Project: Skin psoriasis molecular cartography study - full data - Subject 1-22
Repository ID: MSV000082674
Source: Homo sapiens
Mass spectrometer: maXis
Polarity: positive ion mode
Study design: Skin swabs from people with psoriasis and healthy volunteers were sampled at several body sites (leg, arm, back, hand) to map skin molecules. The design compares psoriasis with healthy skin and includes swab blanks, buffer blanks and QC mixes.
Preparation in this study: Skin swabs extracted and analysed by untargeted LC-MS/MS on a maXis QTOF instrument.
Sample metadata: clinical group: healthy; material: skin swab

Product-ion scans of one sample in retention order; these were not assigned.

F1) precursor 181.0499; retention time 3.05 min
Vs (>50%):
181.0504
M (5-20%):
163.1319

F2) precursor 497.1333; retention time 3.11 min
Vs (>50%):
181.0496
M (5-20%):
167.0721; 343.1014; 182.0521; 214.1015; 199.0560; 325.0923; 495.2614; 122.0168; 267.1598

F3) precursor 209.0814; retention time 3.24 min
Vs (>50%):
209.0784
S (20-50%):
177.0495
M (5-20%):
191.0728; 166.0670; 191.1094; 176.0477; 106.0408; 173.1285; 181.0887; 145.0307

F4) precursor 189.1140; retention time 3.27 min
Vs (>50%):
189.1117; 171.1015
S (20-50%):
145.0911; 97.0984
M (5-20%):
185.9728; 144.1100; 171.1413; 125.0927; 187.1326; 167.9787

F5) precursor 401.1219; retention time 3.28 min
Vs (>50%):
401.1193
S (20-50%):
384.1583
M (5-20%):
179.0695; 251.0829; 303.0824; 232.0683; 185.0790; 394.0615; 306.0895; 217.0955

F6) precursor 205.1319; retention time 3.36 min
Vs (>50%):
205.1343
M (5-20%):
178.1194; 186.9491; 176.9735

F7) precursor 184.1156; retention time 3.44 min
Vs (>50%):
184.1161
S (20-50%):
161.1039; 179.1083
M (5-20%):
143.9968; 97.9740; 94.0386; 111.0760; 131.9720; 179.9933; 179.9615

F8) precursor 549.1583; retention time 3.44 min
Vs (>50%):
549.1664
M (5-20%):
281.0187; 528.1047; 321.0389; 388.2621; 285.1347; 136.0457; 183.1474; 489.8893; 365.0818

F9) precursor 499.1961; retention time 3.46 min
Vs (>50%):
499.1906
S (20-50%):
151.0468
M (5-20%):
275.1327; 191.0415; 282.0782; 449.1705; 162.0669; 120.0790; 317.0795; 363.1286

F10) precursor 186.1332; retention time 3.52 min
Vs (>50%):
163.1146; 186.1322
S (20-50%):
181.1291; 164.1185; 84.9600
M (5-20%):
181.0051; 135.0809; 182.1344; 179.9612; 100.0641

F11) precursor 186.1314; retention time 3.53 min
Vs (>50%):
186.1339
S (20-50%):
163.1159; 181.1240; 145.1039
M (5-20%):
141.0026; 126.0508; 134.0198; 93.0346; 162.9916

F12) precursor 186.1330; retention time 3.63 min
Vs (>50%):
186.1338; 163.1164; 181.1288
S (20-50%):
168.0785
M (5-20%):
144.9700; 107.0884; 121.0678; 107.0503; 99.0630; 112.0448

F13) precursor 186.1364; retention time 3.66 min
Vs (>50%):
163.1130; 181.1282
M (5-20%):
145.1044; 135.9529; 182.1229; 140.1413; 177.0178; 161.0999

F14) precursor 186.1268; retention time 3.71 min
Vs (>50%):
186.1304
S (20-50%):
163.1154
M (5-20%):
145.1026; 182.1257; 75.0258; 140.9996; 107.0472; 181.1218; 167.1112; 169.1234

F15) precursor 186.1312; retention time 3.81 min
Vs (>50%):
163.1150; 186.1321; 181.1250
S (20-50%):
162.1028
M (5-20%):
182.1286; 91.0539; 135.0851; 164.1177; 181.0191; 99.0633

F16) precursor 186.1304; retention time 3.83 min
Vs (>50%):
186.1297; 163.1166
S (20-50%):
181.1239
M (5-20%):
181.9521; 162.1020; 145.1056; 95.0154; 169.0866; 164.1189
W (<5%):
163.1955

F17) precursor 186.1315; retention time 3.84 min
Vs (>50%):
163.1152
S (20-50%):
186.1345; 145.1029
M (5-20%):
181.1293; 182.0935; 107.0529; 182.1295; 99.0594
W (<5%):
164.1157

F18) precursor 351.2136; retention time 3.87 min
Vs (>50%):
351.2123
M (5-20%):
281.1128; 317.1332; 349.2355
W (<5%):
349.1998; 307.1274; 334.2117; 209.1225; 255.0837; 167.0732

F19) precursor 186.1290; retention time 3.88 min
Vs (>50%):
163.1153; 186.1320
S (20-50%):
181.1288
M (5-20%):
164.1209; 145.1144; 146.9632; 77.0058; 167.0696; 179.9751; 181.9507

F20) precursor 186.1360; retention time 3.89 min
Vs (>50%):
163.1138; 181.1236
S (20-50%):
145.1030; 182.1300
M (5-20%):
164.1188; 103.0591; 95.0160; 127.0921; 128.0979; 112.9763

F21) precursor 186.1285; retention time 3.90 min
Vs (>50%):
163.1141
S (20-50%):
181.1262
M (5-20%):
182.1313; 145.1032; 125.0898; 162.0104; 164.1202; 170.0575; 146.0993; 101.0432

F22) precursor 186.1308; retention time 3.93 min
Vs (>50%):
163.1169; 186.1311
M (5-20%):
181.1261; 164.1217; 145.1024; 182.1268; 117.0732; 158.0875; 107.0504; 146.1091

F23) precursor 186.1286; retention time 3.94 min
Vs (>50%):
163.1152; 186.1311
S (20-50%):
181.1257
M (5-20%):
145.1031; 164.1160; 85.0654; 93.0367; 127.0953
W (<5%):
182.1286; 164.9831

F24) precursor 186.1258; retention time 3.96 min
Vs (>50%):
163.1150
S (20-50%):
181.1281
M (5-20%):
145.1036; 164.1179; 127.0920; 135.0849; 162.0038; 99.0636; 174.0150; 107.0590

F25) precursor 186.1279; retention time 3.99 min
Vs (>50%):
163.1145; 186.1310
M (5-20%):
145.1029; 181.1245; 182.1268; 139.0793; 146.9646; 164.1153; 99.0617; 179.9848

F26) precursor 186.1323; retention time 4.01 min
Vs (>50%):
163.1143; 186.1295
M (5-20%):
164.1160; 181.1263; 182.1262; 93.0353; 139.1125; 146.1025; 82.0189; 145.1050

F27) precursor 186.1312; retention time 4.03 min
Vs (>50%):
163.1123; 186.1301
S (20-50%):
181.1252; 145.1052
M (5-20%):
127.0921; 99.0626; 182.1273; 164.1226; 167.0553; 84.9591

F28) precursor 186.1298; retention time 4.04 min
Vs (>50%):
163.1152; 186.1313
S (20-50%):
181.1257
M (5-20%):
145.1046; 164.1176; 79.0205; 77.0037; 93.0392; 179.2292; 183.1318

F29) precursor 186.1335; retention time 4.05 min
Vs (>50%):
163.1169; 186.1309
S (20-50%):
164.1207; 181.1259
M (5-20%):
128.0971; 116.9741; 145.1066; 167.1452; 117.0727; 177.0143

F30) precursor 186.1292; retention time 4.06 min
Vs (>50%):
163.1149; 186.1315
S (20-50%):
181.1269
M (5-20%):
164.1204; 145.1043; 127.0993; 182.1234
W (<5%):
75.0264; 128.9487; 181.9492

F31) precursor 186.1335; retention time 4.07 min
Vs (>50%):
163.1157; 186.1314
S (20-50%):
181.1269
M (5-20%):
164.1136; 145.1045; 163.9378; 167.1016; 127.0958; 182.1309; 159.0076

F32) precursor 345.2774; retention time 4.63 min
Vs (>50%):
226.2202; 345.2779
M (5-20%):
187.0993; 205.1028; 315.0887; 227.2194; 255.1793; 285.2436
W (<5%):
282.8431

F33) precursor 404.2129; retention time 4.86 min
Vs (>50%):
387.1797; 105.0696
S (20-50%):
267.1224; 121.0647
M (5-20%):
388.1809; 111.0476; 106.0746; 147.0650; 389.1942; 265.1099

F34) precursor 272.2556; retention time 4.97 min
Vs (>50%):
254.2492; 272.2567
S (20-50%):
255.2546
M (5-20%):
251.1241; 190.0975; 155.1083; 97.9915; 256.2580; 263.0697

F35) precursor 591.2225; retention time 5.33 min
Vs (>50%):
247.0646; 203.1084
S (20-50%):
137.0591; 175.0813; 205.0479; 591.2261
M (5-20%):
471.1634; 191.1126; 167.1055; 157.0837

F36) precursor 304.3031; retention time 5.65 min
Vs (>50%):
304.3022
M (5-20%):
302.3130; 212.2396; 285.2981; 91.0479
W (<5%):
245.0719; 267.2765; 213.2413; 284.2892; 287.0387

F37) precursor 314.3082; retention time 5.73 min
Vs (>50%):
296.2953
M (5-20%):
297.3044; 91.0525; 266.2857; 215.9225; 269.1632; 140.9969; 182.1522; 177.0155; 277.1133

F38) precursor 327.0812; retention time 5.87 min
Vs (>50%):
327.0792
S (20-50%):
325.2333
M (5-20%):
233.0361; 166.0955; 117.0601; 153.0752; 306.0532; 251.0579; 325.2688; 286.9054

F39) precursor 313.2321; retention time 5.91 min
Vs (>50%):
313.2358
M (5-20%):
293.1326; 311.1465; 111.1209; 266.2121; 125.1312; 293.2116; 263.0806; 161.1267; 279.2363

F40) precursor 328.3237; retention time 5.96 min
Vs (>50%):
310.3123
M (5-20%):
311.3150; 97.1054; 292.2976; 326.2706; 239.2387; 293.2903; 211.1050; 293.2005
W (<5%):
268.2707

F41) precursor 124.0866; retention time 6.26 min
Vs (>50%):
124.0885
M (5-20%):
96.0466

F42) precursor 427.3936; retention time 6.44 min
Vs (>50%):
324.3264
M (5-20%):
427.3890; 325.3251
W (<5%):
401.2018; 386.1907; 383.1900; 375.2571; 126.0289; 323.3455; 326.3320

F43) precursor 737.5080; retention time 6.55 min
Vs (>50%):
737.5032
M (5-20%):
277.1790
W (<5%):
266.0964; 95.0494; 283.2621; 256.1472; 553.2448; 167.1049; 735.4197; 607.3326

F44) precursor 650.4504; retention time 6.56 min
Vs (>50%):
650.4517
M (5-20%):
119.0848
W (<5%):
469.3322; 85.0310; 134.0912; 411.3343; 453.3373; 626.9954; 203.1443; 648.4250

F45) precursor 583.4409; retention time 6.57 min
Vs (>50%):
583.4484
S (20-50%):
89.0601; 301.2733; 257.2483; 133.0815; 221.1416; 292.2088
M (5-20%):
168.0415; 177.0967; 283.1773

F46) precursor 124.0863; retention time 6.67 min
Vs (>50%):
124.0877
S (20-50%):
124.0390
W (<5%):
124.4059

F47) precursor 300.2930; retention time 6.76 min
Vs (>50%):
300.2897
M (5-20%):
283.2606; 298.3448; 282.2796; 183.0262; 242.2427
W (<5%):
281.2449; 170.0773; 267.2080; 189.1546

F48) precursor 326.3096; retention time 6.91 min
Vs (>50%):
95.0892; 90.0597; 123.1144; 169.1282; 135.1187
S (20-50%):
307.2637; 289.2498; 285.2686; 303.2706
M (5-20%):
310.2088

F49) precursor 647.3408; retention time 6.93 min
Vs (>50%):
647.3416
S (20-50%):
527.3919
M (5-20%):
321.2349
W (<5%):
147.0558; 131.0716; 349.2063; 97.1022; 137.1369; 287.1462; 195.0560

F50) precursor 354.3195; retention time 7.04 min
Vs (>50%):
331.3004; 354.3175; 313.2905
S (20-50%):
332.3032; 99.0665; 295.2878
M (5-20%):
207.1790; 328.8452; 149.0972; 249.0669

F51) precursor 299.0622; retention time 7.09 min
Vs (>50%):
299.0659
S (20-50%):
281.0534; 283.0400
M (5-20%):
284.0273; 83.0846; 195.0379; 268.0025; 266.9954; 256.2618; 265.0206

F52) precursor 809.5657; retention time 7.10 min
Vs (>50%):
809.5588
M (5-20%):
184.0769
W (<5%):
805.6089; 806.6234; 351.2121; 806.5906; 177.1164; 381.2616; 467.2252; 807.5607

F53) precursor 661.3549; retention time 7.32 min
Vs (>50%):
661.3558
S (20-50%):
659.4401
M (5-20%):
541.4105; 287.1502; 311.2979; 401.2985; 177.0579; 581.4606
W (<5%):
136.0824; 239.0915

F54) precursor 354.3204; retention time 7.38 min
Vs (>50%):
331.3022; 354.3158
S (20-50%):
332.3011; 313.2929
M (5-20%):
314.2936; 99.0626; 333.3009; 237.2001; 231.2043; 97.1030

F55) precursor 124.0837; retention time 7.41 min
Vs (>50%):
124.0875
M (5-20%):
124.0350

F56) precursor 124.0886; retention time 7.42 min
Vs (>50%):
124.0872
S (20-50%):
124.0379
M (5-20%):
123.0890; 123.9666
W (<5%):
124.1488

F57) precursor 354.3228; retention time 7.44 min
Vs (>50%):
331.3067
S (20-50%):
332.3051
M (5-20%):
313.2912; 295.2831; 140.9972; 339.2884; 95.0183; 165.0992; 101.0729; 349.3185

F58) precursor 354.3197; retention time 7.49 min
Vs (>50%):
331.3054; 354.3222
M (5-20%):
313.2880; 332.3100; 147.0846; 95.0201; 111.1168; 94.0354; 184.0685; 303.2759

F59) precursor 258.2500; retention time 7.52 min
Vs (>50%):
258.2526; 103.0734; 89.0586
S (20-50%):
143.1061; 219.2204; 163.1467; 176.1145

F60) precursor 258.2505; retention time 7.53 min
Vs (>50%):
258.2499; 97.1017
S (20-50%):
219.2174; 237.2098; 101.0601; 98.0912; 201.1860; 97.0660; 186.1600; 188.1721

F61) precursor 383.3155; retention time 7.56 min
Vs (>50%):
383.3165
M (5-20%):
308.1632; 123.0416; 365.3085; 127.1119; 381.1693; 125.0197; 214.0745; 329.1750; 201.0892

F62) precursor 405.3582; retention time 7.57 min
Vs (>50%):
405.3624; 195.1246
S (20-50%):
177.1161; 133.0934; 111.0324; 107.0868; 107.0783; 89.0636; 127.1477
M (5-20%):
343.3164

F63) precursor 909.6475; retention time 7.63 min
Vs (>50%):
909.6455
W (<5%):
173.1543; 905.6722; 906.6990; 497.2653; 679.4473; 907.6212; 175.1338; 843.4703; 263.1996

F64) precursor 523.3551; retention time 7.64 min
Vs (>50%):
523.3602
S (20-50%):
521.3416
M (5-20%):
177.1162; 234.1239; 108.0873; 189.1146; 263.0116; 265.0959; 221.1176; 305.1378

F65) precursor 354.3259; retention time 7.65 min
Vs (>50%):
331.3048
S (20-50%):
354.3260
M (5-20%):
333.3055; 332.3053; 251.2704; 313.3010; 177.1274; 147.0830; 275.2417; 145.1121

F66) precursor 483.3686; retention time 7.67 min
Vs (>50%):
483.3724
M (5-20%):
189.1135; 339.1414; 119.0828
W (<5%):
435.3622; 417.3014; 109.0637; 97.0987; 95.0870; 190.1134

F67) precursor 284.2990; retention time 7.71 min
Vs (>50%):
284.2959
M (5-20%):
265.2561; 247.2393; 97.0657
W (<5%):
175.1033; 195.1731; 227.0846

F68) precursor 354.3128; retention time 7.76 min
Vs (>50%):
331.3026
S (20-50%):
332.3058
M (5-20%):
313.2907
W (<5%):
99.0617; 314.2891; 349.3105; 113.0775; 153.1586; 135.0894; 171.1154

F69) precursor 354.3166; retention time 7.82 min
Vs (>50%):
331.3054; 354.3200
M (5-20%):
313.2891; 332.3049; 349.3091; 95.0145; 131.0894; 333.3027; 77.0064; 314.2920

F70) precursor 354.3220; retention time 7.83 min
Vs (>50%):
354.3176; 331.3045
M (5-20%):
332.3052; 95.0138; 314.2953; 349.3097
W (<5%):
95.0835; 188.1551; 313.3037; 251.2693

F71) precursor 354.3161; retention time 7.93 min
Vs (>50%):
331.3036; 354.3200
S (20-50%):
349.3104
M (5-20%):
332.3101; 313.2947; 131.0890; 135.0800; 333.3081; 99.0615
W (<5%):
117.0746

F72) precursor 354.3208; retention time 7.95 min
Vs (>50%):
331.3037; 354.3162
S (20-50%):
313.2907; 332.3106
M (5-20%):
117.0748; 349.3125; 86.0981; 314.2947; 95.0120; 261.2130

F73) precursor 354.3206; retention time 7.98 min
Vs (>50%):
331.3011; 354.3178
S (20-50%):
313.2903
M (5-20%):
349.3153; 332.3120; 131.0890; 350.3164; 301.2937; 207.2094; 149.0976

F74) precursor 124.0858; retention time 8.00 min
Vs (>50%):
124.0873
M (5-20%):
124.0355; 123.0930
W (<5%):
123.6839

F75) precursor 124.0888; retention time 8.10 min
Vs (>50%):
124.0871
W (<5%):
83.0656; 116.9733

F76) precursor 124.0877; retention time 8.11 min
Vs (>50%):
124.0872
M (5-20%):
124.0401; 123.0914

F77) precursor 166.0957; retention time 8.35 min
Vs (>50%):
166.0968
M (5-20%):
124.0874
W (<5%):
125.0674; 107.0281; 137.1037; 123.0809; 142.9649; 124.1093

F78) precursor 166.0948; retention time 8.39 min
Vs (>50%):
166.0983
S (20-50%):
124.0875
W (<5%):
148.0914; 125.0982; 83.0684; 120.0815; 147.9086

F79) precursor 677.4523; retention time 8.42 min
Vs (>50%):
677.4590
M (5-20%):
675.4595; 421.2097; 489.3787; 674.5037
W (<5%):
238.1646; 293.1730; 113.0821; 255.1516; 299.1469

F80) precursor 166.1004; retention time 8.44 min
Vs (>50%):
166.0986
S (20-50%):
124.0902
M (5-20%):
125.0857

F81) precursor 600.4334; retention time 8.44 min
Vs (>50%):
173.1545; 115.1122
S (20-50%):
117.0922; 231.1976
M (5-20%):
175.1325; 429.2802; 233.1758; 289.2355; 243.1779; 307.2467

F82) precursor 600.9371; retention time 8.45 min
Vs (>50%):
173.1528; 115.1126
S (20-50%):
231.1961; 117.0938; 233.1741; 175.1337
M (5-20%):
174.1553; 289.2426; 255.1566; 371.2409

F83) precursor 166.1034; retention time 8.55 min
Vs (>50%):
124.0891
M (5-20%):
125.0677

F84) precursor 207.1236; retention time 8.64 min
Vs (>50%):
207.1217; 165.1156
S (20-50%):
166.0956
M (5-20%):
148.0911; 188.0833; 167.9592

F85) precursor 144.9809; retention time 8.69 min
Vs (>50%):
121.9658; 144.9847
S (20-50%):
104.0467; 131.9629
M (5-20%):
103.0527; 103.9579

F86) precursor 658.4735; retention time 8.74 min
Vs (>50%):
173.1536; 115.1133
S (20-50%):
231.1966; 233.1731; 117.0912; 243.1744; 214.1525; 429.2843
M (5-20%):
411.3596; 369.2641

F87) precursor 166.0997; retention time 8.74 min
Vs (>50%):
166.0976
S (20-50%):
124.0860

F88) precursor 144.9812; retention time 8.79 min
Vs (>50%):
121.9677; 144.9837
S (20-50%):
103.9575
M (5-20%):
129.0308; 103.0480; 104.0444; 85.0343

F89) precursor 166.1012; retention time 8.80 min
Vs (>50%):
166.0972
S (20-50%):
124.0870
M (5-20%):
149.0726
W (<5%):
106.8463

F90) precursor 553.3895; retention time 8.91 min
Vs (>50%):
553.3914; 313.1803
M (5-20%):
315.1942; 314.1860; 551.3480; 262.2520; 142.9438; 550.6666
W (<5%):
550.6276; 151.1448

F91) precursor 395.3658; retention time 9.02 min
Vs (>50%):
395.3691
M (5-20%):
133.1028; 349.3147; 85.1029; 305.3472; 183.1241; 185.1287; 201.1630; 173.1277; 167.1833

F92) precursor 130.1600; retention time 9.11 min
Vs (>50%):
130.1596
M (5-20%):
85.0381

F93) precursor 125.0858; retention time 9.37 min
Vs (>50%):
124.0873
M (5-20%):
125.0853
W (<5%):
124.0409; 125.0404

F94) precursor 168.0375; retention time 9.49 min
Vs (>50%):
168.0340; 151.0096; 152.0109
S (20-50%):
150.0684; 113.1037; 125.0688; 149.1088

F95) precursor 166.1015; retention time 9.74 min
Vs (>50%):
166.0984
S (20-50%):
124.0872
M (5-20%):
125.0696
W (<5%):
85.0403
